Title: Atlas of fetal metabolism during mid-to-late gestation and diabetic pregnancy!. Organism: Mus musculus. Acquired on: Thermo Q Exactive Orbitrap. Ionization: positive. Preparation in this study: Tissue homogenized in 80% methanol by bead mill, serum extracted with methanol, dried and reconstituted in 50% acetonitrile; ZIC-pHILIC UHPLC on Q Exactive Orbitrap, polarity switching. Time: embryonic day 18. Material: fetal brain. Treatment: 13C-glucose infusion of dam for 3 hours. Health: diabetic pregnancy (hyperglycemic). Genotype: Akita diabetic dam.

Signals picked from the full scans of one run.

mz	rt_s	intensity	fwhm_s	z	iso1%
370.232	282	1.8e5	38	1	19
85.028	282	6.9e4	22	-	-
205.120	282	6.9e4	29	-	-
514.310	282	6.0e4	32	-	-
206.139	282	4.0e4	38	-	-
204.138	282	3.9e4	29	-	-
206.161	282	3.4e4	32	-	-
247.047	282	2.3e4	23	-	-
388.133	282	2.2e4	29	-	-
210.078	282	1.9e4	29	-	-
117.074	282	1.7e4	19	-	-
299.170	282	1.5e4	22	-	-
132.107	285	1.8e5	42	-	-
132.118	285	1.8e5	32	-	-
132.086	285	1.5e5	19	-	-
204.154	285	1.1e5	35	1	22
320.180	285	1.1e5	26	-	-
204.092	285	9.8e4	29	-	-
312.109	285	3.5e4	38	-	-
444.268	285	2.3e4	35	-	-
282.099	285	1.5e4	22	-	-
211.068	288	1.7e5	29	-	-
150.051	288	1.5e5	19	-	-
118.079	288	7.7e4	38	-	-
164.091	288	5.4e4	48	-	-
186.112	288	5.0e4	35	-	-
204.044	288	4.8e4	19	-	-
150.048	288	4.5e4	28	-	-
204.162	288	3.9e4	35	-	-
227.042	288	3.5e4	19	-	-
193.154	288	3.0e4	16	-	-
213.075	288	2.8e4	32	-	-
392.146	288	2.4e4	26	-	-
194.097	288	1.4e4	67	-	-
302.206	288	1.3e4	25	-	-
119.083	291	1.5e5	16	-	-
150.036	291	1.5e5	19	-	-
150.008	291	1.5e5	22	-	-
150.076	291	1.3e5	16	-	-
202.118	291	1.1e5	32	-	-
150.063	291	1.1e5	28	-	-
118.122	291	9.8e4	13	-	-
118.102	291	7.9e4	19	-	-
338.136	291	7.4e4	22	-	-
400.181	291	7.0e4	28	-	-
388.188	291	6.4e4	25	-	-
217.117	291	5.2e4	44	-	-
118.097	291	4.9e4	35	-	-
194.022	291	4.8e4	25	-	-
172.040	291	4.2e4	19	-	-
292.149	291	3.7e4	32	-	-
150.042	291	3.4e4	22	-	-
150.068	291	3.2e4	13	-	-
150.074	291	2.8e4	19	-	-
332.095	291	2.4e4	19	-	-
169.133	291	2.1e4	183	-	-
416.026	291	2.0e4	22	-	-
217.063	291	1.9e4	32	-	-
191.102	291	1.9e4	29	-	-
107.070	291	1.6e4	57	-	-
193.099	291	1.5e4	22	-	-
239.147	291	1.5e4	31	-	-
418.137	294	8.8e4	25	-	-
445.163	294	8.3e4	86	1	27
423.181	294	7.5e4	218	-	-
209.068	294	6.3e4	92	-	-
102.055	294	6.0e4	28	-	-
172.060	294	6.0e4	31	-	-
85.028	294	4.9e4	10	-	-
176.139	294	4.1e4	31	-	-
502.155	294	4.1e4	19	-	-
341.134	294	3.9e4	16	-	-
446.068	294	2.3e4	96	-	-
166.052	294	2.3e4	28	-	-
236.112	294	2.2e4	180	-	-
184.063	294	2.0e4	32	-	-
320.162	294	2.0e4	22	-	-
327.165	294	2.0e4	19	-	-
178.035	294	1.8e4	47	-	-
226.106	294	1.6e4	73	-	-
213.122	297	1.8e5	82	1	14
118.120	297	1.7e5	22	-	-
150.053	297	1.6e5	19	-	-
307.042	297	1.6e5	25	-	-
150.106	297	1.1e5	19	-	-
136.042	297	1.1e5	25	-	-
118.093	297	7.3e4	31	-	-
150.046	297	5.6e4	19	-	-
150.070	297	5.3e4	25	-	-
235.164	297	5.1e4	25	-	-
149.063	297	3.2e4	35	-	-
212.119	297	2.6e4	25	-	-
288.190	297	2.1e4	13	-	-
159.076	297	2.0e4	92	-	-
175.107	297	1.8e4	66	-	-
532.266	297	1.6e4	19	-	-
192.023	297	1.5e4	16	-	-
257.073	297	1.2e4	19	-	-
118.095	301	1.2e5	22	-	-
118.068	301	1.1e5	16	-	-
150.034	301	5.3e4	28	-	-
227.063	301	4.6e4	28	-	-
150.044	301	3.9e4	22	-	-
201.086	301	2.7e4	32	-	-
354.146	301	2.7e4	16	-	-
270.144	301	2.4e4	31	-	-
393.175	301	2.3e4	16	-	-
160.075	301	1.7e4	16	-	-
224.127	301	1.5e4	89	-	-
265.153	301	1.3e4	16	-	-
144.080	304	1.4e5	29	-	-
118.104	304	1.3e5	28	-	-
119.016	304	1.3e5	25	-	-
118.078	304	1.2e5	22	-	-
159.091	304	9.8e4	29	-	-
249.060	304	6.7e4	29	-	-
372.149	304	6.4e4	35	-	-
150.083	304	6.0e4	13	-	-
218.113	304	5.3e4	44	-	-
206.094	304	4.8e4	29	-	-
431.167	304	3.7e4	19	-	-
170.969	304	3.5e4	22	-	-
205.137	304	2.9e4	25	-	-
205.017	304	2.9e4	25	-	-
280.138	304	2.9e4	44	-	-
150.031	304	2.7e4	22	-	-
176.127	304	2.3e4	34	-	-
143.072	304	2.2e4	22	-	-
495.158	304	1.8e4	13	-	-
460.147	304	1.7e4	16	-	-
151.086	304	1.6e4	25	-	-
74.024	304	1.4e4	47	-	-
290.267	304	1.4e4	34	-	-
170.059	307	7.3e4	25	-	-
375.201	307	7.0e4	29	-	-
147.076	307	6.2e4	38	-	-
212.072	307	3.8e4	64	-	-
138.072	307	3.0e4	25	-	-
227.113	307	2.9e4	38	-	-
310.174	307	2.7e4	38	-	-
188.061	307	2.4e4	19	-	-
174.075	307	1.9e4	41	-	-
188.098	307	1.6e4	16	-	-
188.041	307	1.5e4	16	-	-
146.081	310	8.6e4	28	-	-
350.101	310	8.3e4	16	-	-
118.065	310	7.3e4	32	-	-
191.054	310	7.1e4	29	-	-
205.106	310	5.5e4	22	-	-
212.115	310	4.8e4	19	-	-
332.145	310	4.5e4	19	-	-
205.066	310	4.4e4	25	-	-
443.227	310	4.1e4	25	-	-
182.047	310	3.9e4	19	-	-
111.055	310	3.9e4	261	-	-
168.068	310	3.4e4	138	-	-
205.174	310	3.4e4	12	-	-
138.038	310	3.3e4	22	-	-
184.071	310	2.9e4	25	-	-
141.113	310	2.7e4	170	-	-
406.180	310	2.7e4	44	-	-
138.065	310	2.4e4	13	-	-
456.102	310	2.1e4	25	-	-
208.081	310	2.1e4	19	-	-
129.066	310	2.1e4	53	-	-
198.112	310	1.8e4	38	-	-
95.060	310	1.7e4	41	-	-
235.092	310	1.5e4	12	-	-
245.160	313	1.7e5	28	1	10
405.140	313	1.6e5	19	1	17
434.120	313	1.1e5	25	1	16
212.059	313	1.0e5	44	-	-
258.107	313	9.0e4	22	-	-
308.159	313	6.8e4	22	-	-
232.117	313	6.4e4	28	-	-
212.108	313	4.8e4	73	-	-
205.118	313	4.1e4	60	-	-
261.180	313	4.0e4	25	-	-
245.015	313	4.0e4	28	-	-
327.006	313	3.8e4	70	-	-
205.063	313	3.7e4	32	-	-
420.195	313	1.9e4	57	-	-
178.086	313	1.7e4	22	-	-
280.161	313	1.6e4	19	-	-
126.066	313	1.3e4	13	-	-
261.143	316	6.3e4	31	-	-
218.078	316	6.3e4	25	-	-
199.063	316	5.6e4	25	-	-
197.058	316	5.3e4	22	-	-
266.101	316	4.6e4	25	-	-
212.124	316	4.3e4	28	-	-
423.077	316	2.8e4	16	-	-
295.127	316	2.7e4	31	-	-
257.123	316	2.5e4	31	-	-
274.175	316	2.5e4	105	-	-
138.075	316	2.2e4	22	-	-
231.133	316	1.9e4	32	-	-
234.096	316	1.8e4	25	-	-
192.086	316	1.6e4	28	-	-
301.149	316	1.6e4	28	-	-
